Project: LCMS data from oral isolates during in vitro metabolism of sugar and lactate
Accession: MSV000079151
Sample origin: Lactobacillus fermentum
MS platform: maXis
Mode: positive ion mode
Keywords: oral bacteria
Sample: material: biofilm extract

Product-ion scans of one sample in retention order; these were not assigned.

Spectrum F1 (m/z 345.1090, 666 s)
strong (>30%): 345.106
medium (5-30%): 156.139 184.073 311.718
weak (<5%): 105.036 135.006 157.143 172.116 190.963 222.858 251.255 276.134 286.313 343.335

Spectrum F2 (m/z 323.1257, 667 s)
strong (>30%): 156.138
medium (5-30%): 96.079 100.075 157.143 158.143 162.134 163.015 169.090 171.115 191.902 192.887 256.014 300.979 323.125

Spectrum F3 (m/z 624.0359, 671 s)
strong (>30%): 622.029
medium (5-30%): 477.985 540.006 558.015 624.032
weak (<5%): 475.995 541.008

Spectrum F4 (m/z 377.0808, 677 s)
strong (>30%): 377.078
medium (5-30%): 375.311
weak (<5%): 99.039 156.139 172.116 180.957 237.967 258.168 259.949 293.943 312.907 322.995 365.273 375.264

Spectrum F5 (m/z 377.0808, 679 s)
strong (>30%): 377.078
weak (<5%): 139.107 156.141 172.118 180.027 281.117 324.234 331.232 331.948 358.662 374.304 374.779 375.091 375.292

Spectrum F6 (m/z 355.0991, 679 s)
strong (>30%): 156.139
medium (5-30%): 158.145 159.118 184.073 211.170 220.937 240.096 264.266 270.056 310.311 331.301 336.290 345.293 353.163

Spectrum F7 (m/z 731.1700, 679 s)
strong (>30%): 377.078
medium (5-30%): 111.116 156.137 184.074 312.115 374.299 378.084 379.077 380.078 417.277 547.849 589.551 727.555
weak (<5%): 419.184

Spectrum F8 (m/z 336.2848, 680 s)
strong (>30%): 336.287
medium (5-30%): 167.992 168.087 184.074 196.171 217.082 238.963 246.081 250.255 267.105 293.200 318.227 333.193 334.258

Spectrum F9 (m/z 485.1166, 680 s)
strong (>30%): 485.112
medium (5-30%): 130.160 173.080 222.003 239.163 267.205 373.262 417.259 466.780 467.304 473.135 482.330 482.361 483.270

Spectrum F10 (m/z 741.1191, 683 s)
strong (>30%): 116.053 172.115 401.021 403.018
medium (5-30%): 173.117 174.112 184.076 328.300 375.137 402.029 404.020 739.113 739.565 741.112

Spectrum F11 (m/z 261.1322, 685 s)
strong (>30%): 261.132
medium (5-30%): 147.117 159.118 172.113 194.952 199.083 204.033 214.090 219.113 221.150 236.943 237.025 241.959 243.211

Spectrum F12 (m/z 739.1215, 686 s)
strong (>30%): 116.052 172.115 401.023 739.115
medium (5-30%): 117.057 173.119 402.024 403.020 404.018 419.031
weak (<5%): 174.113 361.080 399.184

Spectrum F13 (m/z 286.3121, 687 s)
strong (>30%): 286.310
medium (5-30%): 134.967 135.004 151.112 158.962 175.105 205.940 208.938 213.168 218.201 257.107 267.264 268.303 284.292

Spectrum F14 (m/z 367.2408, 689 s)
strong (>30%): 367.239
medium (5-30%): 105.070 116.057 119.087 147.121 161.134 166.009 172.118 215.186 260.960 297.128 301.211 327.302 355.286

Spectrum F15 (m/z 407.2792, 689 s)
strong (>30%): 264.266 407.275
medium (5-30%): 125.003 166.064 184.073 238.923 251.250 262.258 265.272 266.887 355.744 364.748 373.270 394.784

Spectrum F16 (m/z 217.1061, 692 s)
strong (>30%): 217.104
medium (5-30%): 129.987 189.111 195.135
weak (<5%): 161.014

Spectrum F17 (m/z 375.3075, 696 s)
strong (>30%): 100.990 162.946 172.124 197.973 226.046 241.987 275.813 285.179 302.203 308.980 315.878 337.267 373.182 375.305

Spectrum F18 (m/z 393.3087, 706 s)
strong (>30%): 393.312
medium (5-30%): 160.010 184.074 195.021 226.219 227.223 282.278 290.008 290.185 300.948 325.008 343.136 347.200 391.311

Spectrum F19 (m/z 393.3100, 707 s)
strong (>30%): 393.308
medium (5-30%): 112.036 135.001 149.023 226.221 282.284 358.011 375.878 391.300
weak (<5%): 197.061 264.264 353.162 369.358 390.277

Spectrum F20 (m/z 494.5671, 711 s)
strong (>30%): 494.563
medium (5-30%): 133.091 138.132 150.128 158.965 207.995 213.098 226.956 304.116 370.196 429.164 436.260 453.291 491.332

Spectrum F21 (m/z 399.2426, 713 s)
strong (>30%): 399.242
medium (5-30%): 172.114 184.071 205.092 207.069 207.104 245.077 291.944 295.162 321.213 339.218 353.185 357.235 381.235

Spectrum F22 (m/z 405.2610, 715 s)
strong (>30%): 337.271 338.274
medium (5-30%): 109.096 172.116 184.070 206.182 264.315 286.252 321.213 339.289 358.726 383.240 402.261 405.264

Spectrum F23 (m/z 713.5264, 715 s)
strong (>30%): 381.230 399.242 417.253
medium (5-30%): 172.113 184.072 339.221 382.231 400.244 401.248 418.255
weak (<5%): 397.219

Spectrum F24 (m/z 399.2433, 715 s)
strong (>30%): 399.238
medium (5-30%): 172.113 211.063 253.115 303.203 333.218 338.268 339.218 340.222 349.983 365.753 371.262 381.230 397.308

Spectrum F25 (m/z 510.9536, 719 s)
strong (>30%): 384.279 510.952
medium (5-30%): 310.305 326.204 328.317 347.259 347.294 347.795 360.995 366.263 368.804 369.217 508.574 509.330

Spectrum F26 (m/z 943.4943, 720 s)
strong (>30%): 616.177 617.180
medium (5-30%): 306.947 407.250 430.741 440.769 558.154 613.457 614.173 615.185 615.466 617.300 618.182
weak (<5%): 288.918

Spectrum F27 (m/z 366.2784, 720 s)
strong (>30%): 105.069 109.102 119.085 133.098 147.117 149.129 161.131 175.148 193.200 233.225 243.207 259.243 328.332 347.292

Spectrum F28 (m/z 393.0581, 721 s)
strong (>30%): 172.115 350.307 393.055
medium (5-30%): 116.054 117.057 118.045 188.968 204.089 230.203 238.173 329.177 351.304 360.013 391.363

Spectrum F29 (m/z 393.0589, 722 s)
strong (>30%): 172.115 393.055
medium (5-30%): 116.053 173.119 188.965 204.087
weak (<5%): 350.298

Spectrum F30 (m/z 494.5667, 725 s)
strong (>30%): 494.565
medium (5-30%): 98.060 135.001 271.327 282.283 288.918 290.164 317.880 327.222 335.252 356.908 433.310 492.254 492.313

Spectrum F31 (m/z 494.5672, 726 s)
strong (>30%): 494.561
medium (5-30%): 150.128 184.074 242.278 270.318 363.249 369.354 443.246 456.356 469.285 470.213 477.325 492.279 492.431

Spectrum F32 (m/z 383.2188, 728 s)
strong (>30%): 172.115 383.216
medium (5-30%): 116.052 173.118 174.111

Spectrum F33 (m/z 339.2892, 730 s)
strong (>30%): 339.286
medium (5-30%): 337.269
weak (<5%): 135.005 155.141 244.924 269.870 270.973 281.243 283.156 299.118 300.862 317.117 337.097

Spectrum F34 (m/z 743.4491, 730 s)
strong (>30%): 172.117 383.216 384.219
medium (5-30%): 116.053 184.075 226.962 374.074 385.215 505.411 528.848 558.470 575.786 603.532 741.543

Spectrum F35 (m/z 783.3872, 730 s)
strong (>30%): 184.073
medium (5-30%): 116.054 156.138 172.112 185.075 423.159 424.157 425.153 467.825 524.381 585.853 768.658 780.532 783.381

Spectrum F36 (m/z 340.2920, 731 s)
strong (>30%): 174.955 277.193 277.986 337.092 338.108 338.264 340.289
medium (5-30%): 135.150 270.979 291.886 294.848 326.172 337.256 337.340

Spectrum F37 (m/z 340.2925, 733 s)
strong (>30%): 320.913 323.160 338.272 338.309 340.294
medium (5-30%): 135.126 162.908 203.020 216.104 273.876 313.192 323.310 338.108 338.349

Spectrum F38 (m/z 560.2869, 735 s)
strong (>30%): 150.133 196.117 256.265 257.277 260.084 323.196 324.200 558.439 558.556
medium (5-30%): 214.122 281.147 296.902 378.951 560.295

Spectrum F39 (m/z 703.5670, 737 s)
strong (>30%): 184.074 660.286
medium (5-30%): 135.006 185.075 280.270 339.292 496.374 561.518 562.526 563.530 564.523 659.290 661.283 703.565

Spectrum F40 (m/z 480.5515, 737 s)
strong (>30%): 172.113 439.134 440.134 441.130 480.547
medium (5-30%): 116.056 140.145 210.004 211.006 248.055 432.308 438.171 442.123 443.133

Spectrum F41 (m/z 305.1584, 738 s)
strong (>30%): 305.157
medium (5-30%): 109.103 151.090 163.928 213.162 218.121 237.973 239.178 282.276

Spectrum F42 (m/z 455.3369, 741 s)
strong (>30%): 140.143 412.134 414.133 455.337
medium (5-30%): 96.083 156.135 166.012 306.021 327.979 416.158 434.823 435.305 452.516 453.529

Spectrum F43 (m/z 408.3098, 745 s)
strong (>30%): 184.075 221.176 250.177 264.270
medium (5-30%): 108.043 206.151 220.167 222.180 236.161 237.160 251.181 266.170 282.276 362.303

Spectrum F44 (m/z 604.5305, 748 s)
strong (>30%): 604.525
medium (5-30%): 128.959 137.130 264.965 282.277 321.234 323.250 478.418 587.531 602.509 602.541 602.552
weak (<5%): 184.074 324.265

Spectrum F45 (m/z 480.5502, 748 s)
strong (>30%): 116.051 439.132 441.128 480.549
medium (5-30%): 117.055 172.115 204.089 224.973 250.966 285.029 424.142 440.133 442.132 443.124

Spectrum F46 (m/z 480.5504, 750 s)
strong (>30%): 116.053 439.132 441.130
medium (5-30%): 164.033 172.115 173.121 286.016 383.042 438.988 440.138 442.133 477.361 478.914 480.546

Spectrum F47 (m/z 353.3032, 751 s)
strong (>30%): 184.073 264.269
medium (5-30%): 124.999 133.080 164.010 185.077 194.194 224.162 265.272 311.223 315.249 331.303 343.288 353.299

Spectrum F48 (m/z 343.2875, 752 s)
strong (>30%): 184.071 264.267
medium (5-30%): 125.005 185.071 201.068 240.244 250.251 265.270 273.179 283.203 323.772 325.332 326.215 341.266

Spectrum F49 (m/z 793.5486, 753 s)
strong (>30%): 146.980 184.073 185.076 542.485 543.490 666.487 725.556 726.556
medium (5-30%): 544.495 667.478 668.497 727.570 791.629 793.541

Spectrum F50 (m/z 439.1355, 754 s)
strong (>30%): 172.115 310.314 399.194 400.192
medium (5-30%): 116.052 118.049 173.116 183.119 204.099 264.270 371.266 401.198 437.316 439.137

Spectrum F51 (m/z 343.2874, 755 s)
strong (>30%): 184.072 264.267
medium (5-30%): 123.086 125.000 140.144 184.101 185.096 239.236 247.257 265.272 303.051 315.253 341.298 343.284

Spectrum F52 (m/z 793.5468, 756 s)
strong (>30%): 146.982 172.116 415.169 542.491 543.498 666.483 725.556 726.561 793.537
medium (5-30%): 184.074 416.171 417.163 667.479 727.561

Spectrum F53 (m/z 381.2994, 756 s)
strong (>30%): 381.295
medium (5-30%): 108.084 116.051 172.114 174.143 372.275 378.768
weak (<5%): 183.046 306.282 314.246 339.189 339.229 343.192 379.246

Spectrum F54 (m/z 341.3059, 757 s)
strong (>30%): 184.073 264.264
medium (5-30%): 124.997 135.002 156.147 163.076 186.240 236.233 239.230 266.266 270.976 296.895 307.233 339.295

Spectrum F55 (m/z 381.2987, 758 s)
strong (>30%): 381.296
medium (5-30%): 109.105 116.055 136.005 173.115 184.071 289.257 301.131 336.153 341.171 365.353 372.763 379.261 379.311

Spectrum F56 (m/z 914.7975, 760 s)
strong (>30%): 522.597 523.599
medium (5-30%): 265.046 337.131 393.198 415.188 416.200 437.192 442.099 447.348 524.602 666.487 725.547 726.561

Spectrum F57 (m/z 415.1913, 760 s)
strong (>30%): 415.187
medium (5-30%): 116.053 172.115
weak (<5%): 117.053 173.117 174.110 210.095 300.142 371.772

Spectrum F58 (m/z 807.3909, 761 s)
strong (>30%): 172.115 415.186
medium (5-30%): 116.053 184.072 416.190 417.183 447.355

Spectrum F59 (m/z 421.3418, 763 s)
strong (>30%): 421.340
medium (5-30%): 109.100 116.051 172.115 184.071 254.246 310.316 318.005 382.072 400.086
weak (<5%): 226.024 372.747 384.072 389.253

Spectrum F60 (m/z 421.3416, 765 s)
strong (>30%): 421.338
medium (5-30%): 172.116 184.070 202.113 213.167 216.924 239.180 254.077 264.263 310.309 321.162 363.062 379.280 382.075

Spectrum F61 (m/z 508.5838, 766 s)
strong (>30%): 508.577
medium (5-30%): 117.975 256.306 296.870 300.009 309.182 327.218 380.936 383.056 436.309 443.928 471.226 505.420 506.775

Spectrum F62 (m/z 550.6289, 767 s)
strong (>30%): 550.625
medium (5-30%): 150.133 230.179 234.187 261.034 299.365 412.377 477.402 506.452 527.918 542.480 547.477 547.505 548.512

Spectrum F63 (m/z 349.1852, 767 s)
strong (>30%): 184.073 264.267
medium (5-30%): 107.087 125.002 166.062 239.239 256.263 265.269 308.248 309.203 330.318 333.199 343.285 347.277

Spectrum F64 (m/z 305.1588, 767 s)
strong (>30%): 305.156
medium (5-30%): 179.128 204.090 287.239
weak (<5%): 242.095 275.122

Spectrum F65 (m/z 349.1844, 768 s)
strong (>30%): 184.072 264.268 349.182
medium (5-30%): 95.085 125.000 166.068 180.181 184.203 185.076 239.233 256.260 265.278 343.276 347.302

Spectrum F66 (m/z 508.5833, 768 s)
strong (>30%): 508.579
medium (5-30%): 167.994 242.274 274.152 289.093 306.100 424.062 465.211 467.204 470.345 477.315 499.917 506.421 506.681

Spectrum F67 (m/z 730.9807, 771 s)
strong (>30%): 378.332 379.331 727.554
medium (5-30%): 124.998 184.073 542.491 587.535 588.540 589.550 590.559 668.490 726.561 728.555 730.971

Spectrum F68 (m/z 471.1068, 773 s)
strong (>30%): 172.115 471.103
medium (5-30%): 116.055 128.145 146.979 197.983 232.135 256.261 279.120 282.897 468.455 468.533 469.299 469.350

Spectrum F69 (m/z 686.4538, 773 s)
strong (>30%): 686.447
medium (5-30%): 150.125 158.959 174.952 184.075 266.255 279.021 378.345 419.223 550.944 671.587 683.470 684.410 684.636

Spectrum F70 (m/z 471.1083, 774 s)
strong (>30%): 116.051 172.115 431.165
medium (5-30%): 118.051 128.143 172.141 173.116 184.886 207.925 227.087 277.152 468.335 468.443 469.302

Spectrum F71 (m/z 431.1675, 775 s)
strong (>30%): 227.077 431.162
medium (5-30%): 116.054 172.113 226.950 228.079 229.074 245.087 422.804
weak (<5%): 158.961 160.138 173.112 204.091 349.285

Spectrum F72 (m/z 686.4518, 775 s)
strong (>30%): 136.111 158.966 173.077 184.071 195.018 217.101 277.172 282.271 339.278 431.165 643.565 683.428 683.641 684.652

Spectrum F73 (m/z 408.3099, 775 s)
strong (>30%): 172.115 204.087
medium (5-30%): 116.053 173.117 184.072 264.263 408.306

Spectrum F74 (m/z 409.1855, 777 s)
strong (>30%): 172.114 204.086
medium (5-30%): 116.052 173.118 174.110 184.071 205.089
weak (<5%): 117.057 128.142

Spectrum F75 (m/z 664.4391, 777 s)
strong (>30%): 104.107 196.128 257.106 354.088 377.293 471.104 524.497 551.634 568.372 644.438 661.436 661.650 662.577 662.654

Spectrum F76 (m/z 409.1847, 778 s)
strong (>30%): 172.115 184.072 204.088
medium (5-30%): 95.083 116.054 124.999 135.006 173.116 185.080 186.076 206.084 264.268 336.334 398.834

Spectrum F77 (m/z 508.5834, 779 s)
strong (>30%): 116.049 139.111 172.115 216.920 227.141 270.323 286.257 390.264 471.100 484.310 505.442 506.229 506.290 506.469

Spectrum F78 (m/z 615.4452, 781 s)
strong (>30%): 615.440
medium (5-30%): 207.014 271.256 295.044 326.889 345.228 488.070 490.937 557.153 601.859 612.549 613.240 613.285 613.377

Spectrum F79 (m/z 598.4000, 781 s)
strong (>30%): 598.397
medium (5-30%): 149.042 151.132 226.952 247.238 258.157 283.258 297.279 298.278 432.864 506.274 555.450 562.301 596.511

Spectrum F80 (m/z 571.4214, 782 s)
strong (>30%): 569.449 571.414
medium (5-30%): 117.095 269.235 287.154 301.208 329.236 336.984 364.944 383.246 501.149 515.354 568.576 569.376

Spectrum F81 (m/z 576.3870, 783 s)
strong (>30%): 576.383
medium (5-30%): 435.348 573.437 574.529
weak (<5%): 134.998 196.109 236.146 374.873 409.283 426.347 438.285 474.319 537.311 574.406

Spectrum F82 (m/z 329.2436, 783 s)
strong (>30%): 329.240
medium (5-30%): 109.098 215.179 217.096 262.131 285.274 286.279 327.167 327.226
weak (<5%): 290.153 310.312 327.347

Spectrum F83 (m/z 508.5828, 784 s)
strong (>30%): 172.113 173.119 508.578
medium (5-30%): 116.052 118.048 174.110 175.111 270.304 291.901 381.336 466.958 506.071 506.465 507.071

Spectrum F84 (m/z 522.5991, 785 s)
strong (>30%): 522.591
weak (<5%): 184.072 187.142 206.201 217.104 270.312 271.307 310.347 355.299 385.896 486.256 520.280 520.525 520.571

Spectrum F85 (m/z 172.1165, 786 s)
strong (>30%): 101.982 130.950

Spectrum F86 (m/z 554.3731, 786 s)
strong (>30%): 551.627 554.366
medium (5-30%): 107.966 135.001 150.135 158.969 187.152 360.328 393.269 534.553 551.526 552.403 552.541 552.635

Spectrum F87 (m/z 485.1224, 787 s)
strong (>30%): 485.116
medium (5-30%): 116.051 150.125 172.114 186.132 373.268 482.467 483.361
weak (<5%): 220.170 415.279 430.247 436.498 441.339 482.393

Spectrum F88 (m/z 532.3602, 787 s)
strong (>30%): 532.354
medium (5-30%): 137.132 150.126 174.086 222.919 226.951 244.077 259.916 274.254 445.375 475.416 489.195 493.334 509.290

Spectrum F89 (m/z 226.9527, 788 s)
strong (>30%): 113.111 114.951 141.934 156.143 158.960 167.149 169.079 184.172 184.929 186.103 191.179 208.172 210.764 225.207

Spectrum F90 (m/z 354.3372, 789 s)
strong (>30%): 354.334
medium (5-30%): 113.079 124.997 184.071 185.078 256.256 264.266 331.299 333.289 352.354
weak (<5%): 95.084 186.080 216.922 313.286

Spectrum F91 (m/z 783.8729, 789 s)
strong (>30%): 184.073 780.546
medium (5-30%): 146.979 147.982 150.127 185.076 226.944 425.303 575.489 576.496 725.542 726.556 764.173 781.548
